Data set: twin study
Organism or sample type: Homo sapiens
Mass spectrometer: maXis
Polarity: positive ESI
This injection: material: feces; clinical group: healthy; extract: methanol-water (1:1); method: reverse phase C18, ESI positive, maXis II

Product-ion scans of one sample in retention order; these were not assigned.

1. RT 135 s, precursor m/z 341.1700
<peaks>
84.0819 / 107
101.0601 / 141
161.0707 / 110
184.1048 / 122
205.0965 / 217
223.1214 / 93
238.0862 / 93
327.8828 / 95
339.1539 / 117
341.1684 / 1000
</peaks>

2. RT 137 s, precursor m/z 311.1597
<peaks>
111.0909 / 64
120.0756 / 49
151.0840 / 52
152.0762 / 48
193.0962 / 120
211.1063 / 248
211.1420 / 57
225.1446 / 59
309.1809 / 186
311.1609 / 1000
</peaks>

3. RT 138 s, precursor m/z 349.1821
<peaks>
81.0308 / 132
86.0945 / 109
150.0551 / 118
231.1183 / 213
303.1727 / 107
304.0978 / 113
330.1255 / 125
347.1308 / 130
347.1604 / 127
349.1827 / 1000
</peaks>

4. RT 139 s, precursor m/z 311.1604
<peaks>
120.0821 / 34
139.0401 / 31
191.1287 / 30
193.0945 / 42
209.1279 / 112
210.1332 / 25
211.1079 / 72
212.0869 / 25
309.1812 / 658
311.1599 / 1000
</peaks>

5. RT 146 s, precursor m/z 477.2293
<peaks>
84.0778 / 92
136.0746 / 69
137.0558 / 97
141.0631 / 87
159.0738 / 66
201.1222 / 118
284.0931 / 62
356.1155 / 80
461.3090 / 176
477.2278 / 1000
</peaks>

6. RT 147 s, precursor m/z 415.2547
<peaks>
89.0575 / 1000
120.0800 / 155
133.0844 / 684
177.1105 / 257
187.1050 / 155
235.0760 / 136
298.1347 / 121
310.1063 / 119
413.1750 / 257
415.2502 / 167
</peaks>

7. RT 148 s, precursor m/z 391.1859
<peaks>
145.0731 / 30
173.0709 / 20
185.0635 / 15
245.1302 / 19
273.1229 / 135
274.1308 / 21
291.1324 / 28
389.1463 / 30
389.1908 / 35
391.1864 / 1000
</peaks>

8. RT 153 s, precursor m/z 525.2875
<peaks>
110.0687 / 56
120.0792 / 105
176.0647 / 67
215.0565 / 54
215.1445 / 79
488.1692 / 58
523.2056 / 73
523.2509 / 64
523.3359 / 62
525.2891 / 1000
</peaks>

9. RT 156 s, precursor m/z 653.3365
<peaks>
115.0356 / 52
209.1339 / 56
216.0672 / 62
362.1742 / 46
412.7255 / 45
482.1912 / 53
555.1967 / 46
636.1951 / 44
650.2301 / 105
653.3384 / 1000
</peaks>

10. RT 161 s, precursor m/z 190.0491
<peaks>
113.0678 / 171
117.0516 / 86
144.0550 / 181
153.0835 / 190
155.0588 / 90
162.0518 / 853
190.0454 / 1000
</peaks>

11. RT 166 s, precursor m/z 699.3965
<peaks>
89.0579 / 828
133.0838 / 1000
155.0699 / 231
177.1104 / 447
199.0996 / 231
258.1131 / 249
569.3162 / 245
696.3762 / 535
696.8694 / 344
697.3729 / 322
</peaks>

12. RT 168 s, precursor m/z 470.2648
<peaks>
84.0834 / 151
120.0844 / 142
126.0905 / 154
190.0844 / 193
203.1226 / 156
211.1225 / 170
285.1552 / 170
286.1570 / 151
345.1794 / 416
470.2679 / 1000
</peaks>

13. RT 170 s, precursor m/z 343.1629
<peaks>
118.0639 / 122
166.0653 / 104
196.2046 / 115
251.1533 / 130
253.1614 / 126
263.1119 / 126
298.1307 / 111
298.1591 / 107
302.1396 / 107
343.1626 / 1000
</peaks>

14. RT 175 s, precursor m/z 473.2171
<peaks>
115.0553 / 96
117.0681 / 134
145.1005 / 281
163.0733 / 272
164.0786 / 43
173.0940 / 95
191.1062 / 1000
192.1119 / 70
219.1001 / 522
345.1428 / 130
</peaks>

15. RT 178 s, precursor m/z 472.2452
<peaks>
126.0898 / 137
183.1040 / 140
213.0991 / 176
269.1279 / 196
287.1383 / 568
288.1411 / 287
302.1403 / 137
330.1352 / 163
347.1649 / 305
472.2430 / 1000
</peaks>

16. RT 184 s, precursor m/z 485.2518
<peaks>
152.0675 / 126
165.0619 / 116
215.0815 / 105
232.0741 / 99
253.0767 / 112
288.1718 / 105
322.0811 / 112
357.6737 / 116
436.1960 / 105
485.2531 / 1000
</peaks>

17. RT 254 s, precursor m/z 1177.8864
<peaks>
215.1794 / 36
247.1680 / 34
339.2690 / 75
357.2786 / 1000
358.2813 / 239
375.2883 / 114
767.5826 / 35
785.5925 / 418
786.5947 / 183
787.6016 / 48
</peaks>

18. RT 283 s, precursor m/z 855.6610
<peaks>
293.1773 / 205
311.1884 / 641
312.1895 / 140
313.1924 / 35
329.1987 / 652
330.2005 / 126
347.2093 / 503
583.4231 / 1000
584.4266 / 446
585.4183 / 43
</peaks>

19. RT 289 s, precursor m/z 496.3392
<peaks>
86.0957 / 212
104.1045 / 427
124.9961 / 222
165.0929 / 79
184.0746 / 909
185.0782 / 100
313.2727 / 66
439.3178 / 100
478.3282 / 69
496.3419 / 1000
</peaks>

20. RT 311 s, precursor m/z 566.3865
<peaks>
137.0950 / 65
164.0843 / 43
165.0895 / 1000
166.0917 / 103
219.1394 / 47
344.2694 / 39
414.8990 / 44
427.3567 / 472
428.3438 / 73
428.3949 / 44
</peaks>

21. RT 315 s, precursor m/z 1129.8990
<peaks>
135.1167 / 48
149.1319 / 79
163.1477 / 49
195.1362 / 48
263.2002 / 60
323.2717 / 58
341.2824 / 117
359.2935 / 1000
360.2968 / 243
753.6021 / 67
</peaks>

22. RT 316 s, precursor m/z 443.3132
<peaks>
130.0775 / 80
137.1042 / 144
149.0951 / 313
151.0748 / 86
174.1141 / 105
219.1692 / 93
257.0796 / 89
290.8923 / 89
441.2931 / 467
443.3193 / 1000
</peaks>

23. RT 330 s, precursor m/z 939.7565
<peaks>
321.2099 / 223
339.2206 / 1000
340.2234 / 196
357.2314 / 763
358.2341 / 124
375.2426 / 256
376.2473 / 46
639.4888 / 815
640.4894 / 264
641.4940 / 55
</peaks>

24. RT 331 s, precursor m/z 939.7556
<peaks>
321.2105 / 221
339.2215 / 1000
340.2233 / 165
345.2403 / 58
357.2311 / 748
358.2362 / 110
375.2425 / 282
639.4881 / 891
640.4923 / 348
641.4957 / 64
</peaks>

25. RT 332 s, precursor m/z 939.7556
<peaks>
321.2094 / 175
339.2204 / 1000
340.2235 / 191
345.2357 / 79
357.2313 / 784
358.2325 / 140
375.2391 / 197
639.4879 / 728
640.4924 / 273
641.4958 / 43
</peaks>

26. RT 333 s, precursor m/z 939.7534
<peaks>
339.2220 / 1000
340.2233 / 215
355.2120 / 130
357.2291 / 734
358.2346 / 128
375.2392 / 188
637.4690 / 130
639.4893 / 842
640.4896 / 227
641.4985 / 123
</peaks>

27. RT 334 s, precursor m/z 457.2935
<peaks>
83.0863 / 70
115.0340 / 75
149.0442 / 60
177.0798 / 130
187.0477 / 72
383.2900 / 72
449.3361 / 58
455.3378 / 833
455.3927 / 60
457.2934 / 1000
</peaks>

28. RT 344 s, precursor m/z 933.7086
<peaks>
337.2044 / 282
338.2040 / 55
343.2250 / 241
355.2170 / 1000
356.2202 / 189
373.2268 / 549
374.2344 / 79
635.4579 / 731
636.4602 / 260
637.4661 / 98
</peaks>

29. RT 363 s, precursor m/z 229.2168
<peaks>
85.1014 / 62
89.0619 / 139
97.0611 / 38
104.0781 / 52
121.0930 / 48
135.1026 / 52
174.1437 / 40
191.1843 / 60
201.9706 / 41
229.2182 / 1000
</peaks>

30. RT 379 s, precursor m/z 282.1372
<peaks>
222.1162 / 78
229.1243 / 78
241.1234 / 386
242.1297 / 181
243.1205 / 187
250.1267 / 40
252.1260 / 1000
253.1257 / 49
264.1273 / 322
282.1368 / 391
</peaks>

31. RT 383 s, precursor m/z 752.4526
<peaks>
130.0488 / 280
165.0905 / 277
177.0323 / 1000
185.0330 / 80
195.0435 / 67
288.0666 / 235
306.0761 / 972
307.0787 / 140
324.0860 / 722
325.0863 / 139
</peaks>

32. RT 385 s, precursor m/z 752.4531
<peaks>
76.0377 / 97
130.0490 / 453
131.0433 / 94
165.0919 / 279
177.0321 / 1000
231.0378 / 67
288.0663 / 152
306.0758 / 739
324.0867 / 526
326.0803 / 71
</peaks>

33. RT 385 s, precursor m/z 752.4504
<peaks>
85.0381 / 94
130.0496 / 522
165.0904 / 402
177.0331 / 1000
178.0200 / 145
195.0425 / 111
288.0607 / 98
306.0767 / 624
324.0873 / 526
325.0905 / 100
</peaks>

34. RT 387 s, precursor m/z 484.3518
<peaks>
135.1174 / 39
137.1054 / 51
166.0931 / 54
321.2711 / 113
322.2831 / 60
423.3469 / 44
481.2896 / 48
481.3875 / 93
482.3315 / 59
484.3506 / 1000
</peaks>

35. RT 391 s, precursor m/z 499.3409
<peaks>
93.0682 / 7
111.0790 / 6
141.1280 / 5
178.9952 / 7
199.1076 / 6
358.4305 / 8
499.3399 / 1000
</peaks>

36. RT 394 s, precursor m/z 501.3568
<peaks>
136.0878 / 38
158.9914 / 38
169.0387 / 31
213.1627 / 26
335.1807 / 36
379.7286 / 33
456.1151 / 31
498.4132 / 32
499.3430 / 359
501.3531 / 1000
</peaks>

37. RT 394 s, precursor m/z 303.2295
<peaks>
91.0489 / 101
107.0605 / 101
123.0816 / 162
127.0510 / 98
134.0762 / 105
135.1320 / 105
171.1147 / 105
259.1254 / 122
260.1185 / 98
303.2321 / 1000
</peaks>

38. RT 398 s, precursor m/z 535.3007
<peaks>
105.0672 / 66
204.0399 / 84
312.2275 / 63
345.2728 / 66
363.3286 / 115
390.1059 / 60
449.3109 / 60
521.4177 / 66
533.4004 / 84
535.3060 / 1000
</peaks>

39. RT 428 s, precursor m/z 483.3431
<peaks>
85.0230 / 94
154.9678 / 89
191.1055 / 68
212.8779 / 84
265.1035 / 104
319.2661 / 104
454.0908 / 124
481.3081 / 235
481.3716 / 197
483.3406 / 1000
</peaks>

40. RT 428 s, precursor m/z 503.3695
<peaks>
178.0860 / 41
191.0677 / 36
199.1522 / 36
209.1671 / 28
219.0572 / 30
219.1342 / 31
374.2584 / 31
469.1485 / 30
483.3356 / 44
503.3674 / 1000
</peaks>

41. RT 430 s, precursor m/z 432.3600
<peaks>
123.0745 / 146
135.1147 / 70
150.0654 / 162
151.0742 / 700
152.0759 / 80
155.0066 / 68
191.1119 / 164
414.3493 / 1000
415.3445 / 101
416.3560 / 150
</peaks>

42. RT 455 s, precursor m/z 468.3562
<peaks>
97.8929 / 6
98.9822 / 8
166.0990 / 8
186.0612 / 37
305.2811 / 29
465.3532 / 9
465.3951 / 7
466.3142 / 7
466.3779 / 10
468.3554 / 1000
</peaks>

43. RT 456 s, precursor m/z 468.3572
<peaks>
160.0755 / 19
166.0948 / 16
186.0641 / 69
204.0679 / 11
305.2395 / 24
305.2797 / 34
465.3687 / 22
466.2991 / 11
466.3788 / 19
468.3574 / 1000
</peaks>

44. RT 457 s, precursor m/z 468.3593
<peaks>
160.0713 / 17
166.0936 / 27
186.0709 / 63
305.2455 / 51
331.2719 / 17
423.2801 / 22
465.3658 / 22
466.3046 / 19
466.3653 / 19
468.3592 / 1000
</peaks>

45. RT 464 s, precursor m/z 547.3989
<peaks>
358.1378 / 14
421.3317 / 666
422.3302 / 169
544.4030 / 14
547.3997 / 1000
</peaks>

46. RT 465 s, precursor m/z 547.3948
<peaks>
339.9399 / 15
409.7761 / 15
421.3285 / 558
422.3377 / 81
423.3357 / 27
472.1600 / 18
529.3930 / 17
532.4643 / 20
535.4592 / 17
547.3989 / 1000
</peaks>

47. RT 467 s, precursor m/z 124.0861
<peaks>
123.0534 / 151
123.0890 / 88
124.0399 / 104
124.0869 / 1000
124.1436 / 35
</peaks>

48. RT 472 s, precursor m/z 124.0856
<peaks>
83.0638 / 135
90.0446 / 31
106.0724 / 93
124.0865 / 1000
</peaks>

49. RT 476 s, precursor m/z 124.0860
<peaks>
83.0635 / 81
124.0859 / 1000
</peaks>

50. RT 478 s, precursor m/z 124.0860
<peaks>
107.0631 / 55
124.0858 / 1000
</peaks>

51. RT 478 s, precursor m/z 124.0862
<peaks>
124.0391 / 103
124.0540 / 67
124.0861 / 1000
</peaks>

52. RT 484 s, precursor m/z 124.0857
<peaks>
83.0592 / 35
84.0561 / 50
109.0404 / 35
124.0861 / 1000
</peaks>

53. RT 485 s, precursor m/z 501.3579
<peaks>
147.0449 / 15
197.0832 / 14
205.0680 / 16
232.0452 / 13
282.7972 / 13
357.2763 / 14
375.2879 / 393
376.2916 / 87
483.3490 / 13
501.3545 / 1000
</peaks>

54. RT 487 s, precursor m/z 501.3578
<peaks>
168.0476 / 16
202.1707 / 15
295.1652 / 20
357.2789 / 17
374.0679 / 16
375.2867 / 459
376.2928 / 83
376.3330 / 27
377.2863 / 16
501.3573 / 1000
</peaks>

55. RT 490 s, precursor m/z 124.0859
<peaks>
83.0584 / 110
124.0858 / 1000
</peaks>

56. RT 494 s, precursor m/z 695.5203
<peaks>
225.1725 / 40
309.2729 / 32
321.2406 / 42
373.1173 / 34
395.2524 / 146
416.3217 / 70
551.5413 / 32
693.2141 / 39
693.5062 / 82
695.5254 / 1000
</peaks>

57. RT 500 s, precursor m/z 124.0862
<peaks>
83.0577 / 36
124.0869 / 1000
</peaks>

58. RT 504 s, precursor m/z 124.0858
<peaks>
79.0545 / 35
83.0602 / 48
84.0785 / 43
124.0863 / 1000
</peaks>

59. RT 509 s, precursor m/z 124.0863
<peaks>
123.0847 / 23
124.0371 / 179
124.0855 / 1000
</peaks>

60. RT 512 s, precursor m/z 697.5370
<peaks>
80.0568 / 28
93.0686 / 23
121.0986 / 28
123.1100 / 29
157.1558 / 23
323.2542 / 85
397.2686 / 53
414.2995 / 109
415.3039 / 33
697.5380 / 1000
</peaks>

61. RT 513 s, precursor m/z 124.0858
<peaks>
108.0671 / 32
124.0844 / 1000
</peaks>

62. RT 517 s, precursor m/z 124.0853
<peaks>
123.0889 / 127
123.9615 / 48
124.0328 / 36
124.0853 / 1000
</peaks>

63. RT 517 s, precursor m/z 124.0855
<peaks>
83.0552 / 65
107.0597 / 50
124.0852 / 1000
</peaks>

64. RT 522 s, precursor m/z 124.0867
<peaks>
83.0618 / 125
124.0870 / 1000
</peaks>

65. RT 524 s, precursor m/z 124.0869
<peaks>
84.0436 / 44
124.0870 / 1000
</peaks>

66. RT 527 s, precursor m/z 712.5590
<peaks>
135.1152 / 35
161.1367 / 35
171.1177 / 38
211.1526 / 39
215.1786 / 65
339.2693 / 143
414.3038 / 1000
415.3053 / 199
416.3003 / 37
710.5513 / 74
</peaks>

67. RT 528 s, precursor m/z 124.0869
<peaks>
84.0631 / 17
124.0872 / 1000
</peaks>

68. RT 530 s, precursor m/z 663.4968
<peaks>
128.0317 / 31
334.2400 / 43
335.2375 / 26
396.2267 / 36
421.2436 / 31
421.2755 / 80
441.2913 / 24
576.4656 / 228
645.4894 / 41
663.4985 / 1000
</peaks>

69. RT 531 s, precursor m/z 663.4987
<peaks>
334.2393 / 71
396.2275 / 41
403.2592 / 43
421.2700 / 237
422.2793 / 41
576.4673 / 80
577.4635 / 75
578.4966 / 30
645.5081 / 50
663.4977 / 1000
</peaks>

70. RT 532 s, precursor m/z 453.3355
<peaks>
139.0692 / 33
165.0524 / 36
187.0164 / 107
187.0376 / 1000
188.0198 / 31
188.0431 / 33
195.0764 / 33
205.0557 / 59
451.1032 / 29
453.3361 / 763
</peaks>

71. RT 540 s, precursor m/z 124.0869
<peaks>
83.0584 / 131
124.0863 / 1000
</peaks>

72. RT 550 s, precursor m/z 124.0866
<peaks>
82.0506 / 30
124.0865 / 1000
</peaks>

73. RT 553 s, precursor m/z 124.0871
<peaks>
123.0909 / 102
123.9633 / 30
124.0379 / 104
124.0598 / 12
124.0868 / 1000
</peaks>

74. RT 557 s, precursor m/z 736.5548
<peaks>
175.1573 / 44
287.1898 / 39
349.2376 / 46
436.2906 / 60
454.2950 / 90
455.3027 / 73
621.3831 / 40
732.4724 / 39
733.5223 / 65
736.5527 / 1000
</peaks>

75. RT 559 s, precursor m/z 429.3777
<peaks>
163.1135 / 194
165.0915 / 676
166.0908 / 72
177.0892 / 130
191.1056 / 120
205.1163 / 108
206.1306 / 54
219.1412 / 84
247.1796 / 56
429.3760 / 1000
</peaks>

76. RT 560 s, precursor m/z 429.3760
<peaks>
149.0987 / 53
163.1129 / 105
164.0841 / 52
165.0917 / 801
166.0952 / 72
191.1071 / 59
205.1202 / 62
219.1370 / 73
275.2023 / 47
429.3759 / 1000
</peaks>

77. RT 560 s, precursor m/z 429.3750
<peaks>
149.0967 / 66
163.1134 / 147
165.0921 / 659
166.0958 / 93
177.0906 / 78
179.1063 / 52
191.1052 / 57
205.1239 / 99
219.1404 / 66
429.3774 / 1000
</peaks>

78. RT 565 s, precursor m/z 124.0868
<peaks>
79.0496 / 41
124.0866 / 1000
</peaks>

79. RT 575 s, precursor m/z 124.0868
<peaks>
84.0574 / 37
124.0871 / 1000
</peaks>

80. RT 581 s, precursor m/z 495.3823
<peaks>
123.0437 / 116
179.1092 / 140
190.9125 / 101
209.1184 / 47
223.0862 / 43
282.1232 / 97
367.0976 / 62
453.3435 / 78
493.2127 / 58
495.3806 / 1000
</peaks>

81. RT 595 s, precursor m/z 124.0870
<peaks>
83.0624 / 26
124.0869 / 1000
</peaks>
